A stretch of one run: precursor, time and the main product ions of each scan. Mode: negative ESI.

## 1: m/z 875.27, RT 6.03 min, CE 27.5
	690.62/1
	712.55/1
	728.72/3
	739.65/2
	741.64/100
	742.64/58
	743.75/22
	753.26/2
	754.32/1
	812.58/2
	813.59/4
	825.67/1
	856.63/1

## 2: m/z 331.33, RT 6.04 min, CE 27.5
	286.32/1
	313.24/100
	314.21/24
	331.24/5

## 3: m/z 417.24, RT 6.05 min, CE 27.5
	325.32/43
	343.28/100

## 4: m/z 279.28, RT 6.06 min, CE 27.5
	83.06/1
	96.80/1
	234.33/2
	235.09/1
	243.37/4
	259.34/6
	261.17/100
	262.26/17
	279.23/4

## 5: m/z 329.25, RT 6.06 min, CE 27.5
	231.19/8
	251.17/2
	285.20/100
	286.27/3
	311.22/13
	312.37/2

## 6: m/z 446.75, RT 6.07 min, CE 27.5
	191.04/9
	191.99/2
	295.26/4
	296.52/1
	313.27/100
	314.30/23
	315.40/7
	331.26/3
	415.45/32
	416.44/11
	417.39/4
	427.37/13
	428.35/5
	429.52/2

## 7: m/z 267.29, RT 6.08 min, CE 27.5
	124.79/1
	132.92/4
	142.11/3
	147.16/2
	151.10/3
	154.89/2
	157.15/2
	161.12/4
	179.32/1
	195.00/2
	197.26/4
	209.07/3
	223.19/11
	224.41/5
	231.25/8
	233.10/5
	235.14/3
	246.56/1
	249.19/84
	250.27/13
	251.93/4
	267.17/100

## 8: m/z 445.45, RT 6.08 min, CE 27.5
	191.00/9
	192.07/1
	295.21/4
	296.35/1
	313.26/100
	314.30/21
	331.22/4
	415.38/35
	416.30/11
	426.74/1
	427.40/12
	428.41/4

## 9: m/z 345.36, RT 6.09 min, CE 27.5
	313.30/100
	314.25/23
	327.32/1
	331.29/5
	332.37/2

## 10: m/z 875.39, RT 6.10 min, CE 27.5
	690.66/1
	712.50/2
	713.41/2
	726.78/1
	728.70/14
	739.47/2
	741.66/100
	742.70/57
	743.77/22
	753.46/2
	754.70/2
	798.56/1
	812.55/2
	813.66/4
	825.74/2
	856.49/2

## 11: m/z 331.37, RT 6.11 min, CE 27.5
	313.42/100
	314.31/15
	331.31/3

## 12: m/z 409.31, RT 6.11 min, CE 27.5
	335.26/100
	336.34/23
	349.30/4
	350.38/1
	352.18/4
	353.20/1
	365.13/2
	390.65/3
	391.32/17
	392.31/6
	394.23/3
	395.48/2

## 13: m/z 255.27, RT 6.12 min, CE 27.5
	110.88/3
	119.04/1
	166.09/2
	166.97/1
	183.23/2
	192.37/2
	195.24/1
	197.03/2
	199.00/1
	210.20/3
	211.22/5
	212.30/1
	221.99/1
	223.19/1
	225.31/2
	226.29/2
	227.09/6
	234.50/1
	236.16/4
	237.23/27
	238.32/3
	255.25/100

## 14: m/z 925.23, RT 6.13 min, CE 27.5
	487.19/10
	488.13/2
	494.25/2
	663.18/37
	664.25/7
	665.19/1
	762.60/1
	776.57/1
	790.63/2
	806.53/1
	837.21/100
	838.00/23
	838.68/2
	862.92/1
	863.89/5
	894.78/2
	903.49/5
	904.38/5

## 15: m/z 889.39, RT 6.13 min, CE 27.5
	283.31/3
	581.34/4
	708.40/2
	726.41/3
	727.61/3
	740.63/100
	741.66/52
	742.74/2
	753.61/2
	766.83/18
	767.68/70
	768.55/11
	769.53/3
	811.48/11
	812.65/2
	825.74/18
	826.63/31
	827.72/3
	828.72/5
	829.72/2
	852.68/2
	853.58/2

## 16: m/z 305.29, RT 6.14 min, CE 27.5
	176.84/1
	205.21/2
	206.18/1
	207.22/4
	219.04/1
	233.18/3
	247.24/2
	260.62/6
	261.25/100
	262.28/3
	277.11/3
	285.23/7
	286.27/8
	287.22/42
	288.28/7
	303.29/5

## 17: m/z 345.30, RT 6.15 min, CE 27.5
	313.30/100
	314.38/19
	327.31/1
	331.28/5
	332.32/1

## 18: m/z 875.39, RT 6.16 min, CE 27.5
	690.75/2
	691.80/1
	712.52/1
	714.61/1
	727.00/1
	728.19/5
	728.80/14
	739.50/1
	741.63/100
	742.64/62
	743.70/24
	753.55/3
	754.64/2
	812.61/2
	813.70/6
	814.64/1

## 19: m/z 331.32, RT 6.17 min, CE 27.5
	313.28/100
	314.30/22
	331.21/5

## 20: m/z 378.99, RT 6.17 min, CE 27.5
	261.24/100
	287.18/31
	304.56/10
	305.22/78
	306.39/2
	311.57/3
	334.93/4
	336.45/4
	345.20/17
	346.39/5
	347.24/3
	351.33/2
	358.40/1
	360.40/3
	361.41/6

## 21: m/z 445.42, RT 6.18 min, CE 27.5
	190.99/11
	192.06/1
	295.22/4
	296.18/1
	313.25/100
	314.21/20
	331.28/3
	332.32/1
	415.32/36
	416.42/12
	427.40/14
	428.47/3

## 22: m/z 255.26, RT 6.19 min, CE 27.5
	83.32/2
	95.94/2
	128.90/1
	149.31/2
	165.08/1
	181.35/3
	193.15/3
	195.28/2
	197.17/1
	198.32/2
	199.15/1
	207.82/1
	210.20/1
	211.02/3
	213.01/4
	222.99/4
	224.03/2
	235.16/5
	237.08/24
	238.40/5
	239.14/1
	255.22/100

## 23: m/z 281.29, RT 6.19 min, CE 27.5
	82.89/2
	96.98/4
	110.95/5
	125.05/2
	129.10/8
	167.13/2
	183.14/4
	193.47/2
	196.14/2
	198.22/2
	209.10/2
	226.19/1
	234.02/3
	235.82/4
	237.03/7
	248.07/1
	251.17/4
	253.15/2
	262.14/26
	263.26/100
	264.41/21
	281.28/83

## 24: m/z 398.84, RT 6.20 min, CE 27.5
	176.19/5
	226.94/7
	228.22/7
	255.15/5
	256.96/7
	280.58/7
	281.41/23
	285.38/48
	299.21/6
	305.35/5
	331.22/100
	351.51/5
	352.43/5
	353.73/11
	354.71/13
	355.34/4
	356.57/7
	366.35/8
	367.25/8
	369.98/14
	371.27/10
	380.04/15

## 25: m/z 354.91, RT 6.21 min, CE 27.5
	226.17/21
	257.32/30
	276.99/55
	279.32/48
	280.29/64
	283.32/23
	285.20/24
	286.82/78
	293.25/100
	298.34/33
	301.19/64
	309.25/52
	311.48/97
	322.34/23
	326.49/73
	335.79/50
	336.99/90
	337.68/22
	338.46/24
	347.95/37
	349.59/25
	351.99/35

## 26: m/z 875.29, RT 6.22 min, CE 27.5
	690.73/2
	691.66/1
	712.69/2
	713.68/1
	726.64/1
	728.78/1
	741.70/100
	742.71/62
	743.76/20
	753.64/2
	800.97/2
	812.56/2
	813.66/3
	814.69/1
	857.97/2

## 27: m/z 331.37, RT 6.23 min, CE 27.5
	313.27/100
	314.28/15
	331.24/3

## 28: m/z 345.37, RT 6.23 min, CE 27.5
	313.29/100
	314.27/24
	327.35/1
	331.29/5
	332.40/1

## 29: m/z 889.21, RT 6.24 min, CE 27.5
	487.38/2
	607.12/1
	726.78/3
	740.64/100
	741.53/59
	742.64/2
	753.68/2
	766.61/20
	767.57/60
	768.57/17
	769.62/1
	810.86/2
	811.54/9
	812.57/2
	819.13/2
	825.16/6
	826.13/17
	826.77/26
	843.36/4
	844.59/1
	856.63/4
	857.46/3

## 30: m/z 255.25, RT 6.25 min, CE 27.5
	112.96/1
	129.09/3
	130.94/1
	153.27/1
	154.18/1
	164.73/1
	169.22/1
	180.23/1
	183.10/1
	193.08/6
	195.11/1
	196.20/2
	197.21/2
	211.28/3
	218.17/1
	219.17/1
	227.25/3
	231.16/1
	237.16/34
	238.16/7
	240.17/1
	255.20/100

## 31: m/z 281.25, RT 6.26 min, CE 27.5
	137.07/2
	138.97/8
	163.86/4
	167.28/6
	190.08/4
	216.57/4
	220.19/3
	224.95/5
	226.79/6
	235.66/2
	236.79/11
	245.34/5
	251.08/8
	252.09/2
	253.11/8
	260.50/4
	262.52/29
	263.35/100
	264.27/9
	265.07/3
	266.49/13
	281.35/76

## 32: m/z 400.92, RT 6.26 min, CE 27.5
	188.91/1
	294.89/92
	295.93/4
	400.91/100

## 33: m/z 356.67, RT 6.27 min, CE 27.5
	189.04/3
	221.01/2
	265.11/1
	280.98/1
	294.98/100
	310.80/10
	311.98/32
	312.75/38
	314.86/2
	323.85/2
	336.99/3
	339.21/1

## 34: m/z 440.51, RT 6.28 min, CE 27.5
	334.92/4
	371.07/2
	378.09/5
	378.85/4
	396.11/2
	397.04/1
	400.93/100
	402.08/1
	409.29/1
	411.27/1
	415.11/2
	419.19/2
	421.39/1
	427.79/1

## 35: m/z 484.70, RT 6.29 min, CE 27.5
	352.99/1
	378.96/2
	400.80/6
	428.80/1
	440.84/100
	441.94/3
	458.97/2
	459.80/1
	461.82/3
	462.94/1

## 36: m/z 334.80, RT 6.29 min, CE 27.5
	290.98/2
	294.93/100
	295.89/3

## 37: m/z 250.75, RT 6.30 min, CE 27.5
	101.03/2
	137.76/2
	138.76/1
	172.92/4
	178.97/11
	180.00/2
	182.97/2
	187.28/4
	188.91/26
	192.09/2
	205.33/13
	206.68/100
	208.01/2
	210.03/2
	220.15/2
	221.16/2
	223.07/3
	232.88/4
	234.02/3
	235.31/11

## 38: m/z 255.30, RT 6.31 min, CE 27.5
	87.97/2
	112.93/2
	147.91/3
	153.96/2
	155.33/11
	157.19/6
	183.06/3
	193.30/9
	195.15/4
	206.22/5
	211.08/9
	212.02/7
	212.89/3
	222.19/5
	223.17/5
	225.16/8
	225.97/14
	228.31/2
	236.84/27
	237.84/27
	239.26/3
	255.21/100

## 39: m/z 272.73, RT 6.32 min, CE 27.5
	155.10/1
	188.97/1
	228.88/100
	254.99/1

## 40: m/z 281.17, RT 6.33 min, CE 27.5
	96.98/2
	177.27/4
	183.42/4
	188.99/2
	193.24/1
	208.63/2
	221.19/2
	225.05/5
	235.57/2
	236.90/100
	237.99/3
	240.98/9
	250.09/2
	254.80/10
	260.12/2
	262.76/26
	263.58/27
	264.65/7
	267.96/5
	269.33/12
	279.12/1
	281.14/17

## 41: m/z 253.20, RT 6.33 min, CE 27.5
	149.08/5
	173.04/8
	179.09/11
	183.73/19
	185.02/5
	191.08/12
	192.06/4
	196.18/5
	197.38/5
	205.88/6
	208.18/11
	209.03/64
	210.08/7
	217.12/8
	224.24/4
	229.82/5
	232.18/4
	234.34/70
	235.03/100
	236.07/14
	236.93/5
	253.14/59

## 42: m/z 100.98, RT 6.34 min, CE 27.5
	56.91/18
	100.89/100

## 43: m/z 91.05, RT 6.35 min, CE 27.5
	59.05/4
	71.02/3
	88.94/1
	90.99/100

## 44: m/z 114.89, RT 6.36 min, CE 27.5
	58.93/1
	70.95/4
	96.91/1
	114.97/100

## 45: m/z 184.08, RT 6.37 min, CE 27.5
	73.05/5
	88.97/45
	93.13/18
	93.99/4
	97.03/11
	100.98/15
	109.00/16
	113.01/10
	121.22/5
	123.08/9
	124.07/7
	125.05/10
	137.88/10
	138.98/100
	139.97/30
	141.03/17
	150.78/13
	155.09/11
	157.25/9
	165.08/62
	165.86/25
	166.93/6

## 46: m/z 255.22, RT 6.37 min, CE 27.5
	192.30/1
	198.29/1
	210.87/8
	223.00/1
	226.22/1
	231.90/3
	236.13/9
	236.90/100
	238.03/4
	245.96/7
	254.99/24

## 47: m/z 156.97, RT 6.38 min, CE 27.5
	111.14/3
	113.05/5
	114.91/1
	125.07/2
	128.08/1
	138.35/1
	139.09/5
	140.03/1
	157.09/100

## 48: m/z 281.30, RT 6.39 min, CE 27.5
	84.82/8
	105.21/3
	129.89/2
	151.00/4
	173.07/2
	179.12/3
	226.02/3
	236.24/31
	237.05/44
	240.57/3
	254.56/3
	259.11/17
	260.03/4
	261.64/6
	262.34/29
	263.01/100
	264.03/20
	265.00/6
	268.69/3
	271.61/6
	272.94/5
	281.16/29

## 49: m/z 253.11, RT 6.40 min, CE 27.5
	92.98/2
	124.99/2
	150.23/2
	151.22/1
	178.92/2
	185.91/2
	190.95/5
	192.11/2
	207.00/2
	208.96/10
	210.18/2
	220.92/4
	221.97/3
	230.62/8
	233.95/18
	234.88/100
	235.50/3
	236.14/12
	237.00/1
	242.98/3
	244.20/2
	253.17/16

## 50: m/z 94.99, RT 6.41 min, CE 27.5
	94.86/100

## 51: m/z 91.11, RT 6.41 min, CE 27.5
	58.99/4
	70.90/6
	88.91/2
	90.93/100

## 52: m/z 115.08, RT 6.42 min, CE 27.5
	70.90/3
	96.96/1
	114.93/100

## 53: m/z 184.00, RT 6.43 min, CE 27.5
	57.06/16
	73.10/7
	81.14/6
	89.00/51
	93.00/20
	109.02/46
	111.15/9
	112.89/8
	125.09/27
	136.90/7
	139.03/100
	140.00/18
	141.08/6
	142.23/7
	147.06/7
	153.21/6
	154.24/9
	155.21/15
	156.06/10
	165.01/80
	166.05/24
	166.96/6

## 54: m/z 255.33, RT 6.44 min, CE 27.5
	195.22/1
	232.98/1
	235.14/1
	236.83/100
	237.77/5
	245.79/6
	255.14/30

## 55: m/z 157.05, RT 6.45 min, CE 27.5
	97.08/1
	99.03/2
	111.06/1
	112.97/7
	127.15/1
	128.09/1
	137.97/2
	139.06/7
	148.15/1
	157.04/100

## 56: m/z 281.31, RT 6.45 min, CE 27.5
	183.01/8
	197.42/3
	208.13/2
	209.95/3
	215.09/3
	223.25/9
	224.02/11
	236.43/6
	237.06/28
	238.15/6
	244.34/4
	251.15/3
	252.13/6
	253.12/8
	259.04/3
	260.06/10
	262.10/21
	262.86/100
	264.01/18
	264.99/6
	271.85/11
	272.78/24

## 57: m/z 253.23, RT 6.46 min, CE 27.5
	96.59/3
	168.11/1
	196.05/1
	207.01/2
	208.97/5
	230.94/5
	232.01/2
	233.93/9
	234.90/100
	236.02/7
	239.66/3
	243.63/3
	253.10/17

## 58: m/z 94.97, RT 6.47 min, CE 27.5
	77.05/1
	94.84/100

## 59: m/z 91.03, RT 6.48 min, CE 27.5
	58.99/4
	70.99/8
	89.05/4
	90.93/100

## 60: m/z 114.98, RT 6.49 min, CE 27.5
	71.06/3
	97.12/1
	114.92/100

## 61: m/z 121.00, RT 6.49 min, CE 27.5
	77.03/3
	120.95/100

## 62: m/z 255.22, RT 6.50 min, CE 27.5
	165.00/1
	209.92/2
	211.19/4
	222.02/1
	225.04/2
	232.91/4
	235.91/11
	236.97/100
	237.85/7
	244.79/3
	245.78/4
	246.98/7
	255.05/24

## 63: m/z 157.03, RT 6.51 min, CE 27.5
	94.93/1
	99.02/1
	110.98/1
	113.03/6
	114.10/1
	128.07/1
	129.04/1
	136.16/1
	138.02/1
	139.01/5
	139.82/2
	157.14/100

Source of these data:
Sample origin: Rattus norvegicus
Acquired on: Thermo Q Exactive Orbitrap
Run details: material: brain tissue; method: negative mode, reversed phase C18-PFP; chromatography: Reversed phase; ACE Excel 2 C18-PFP (100 x 2.1mm, 2um)
Title: Cocaine administration and withdrawal
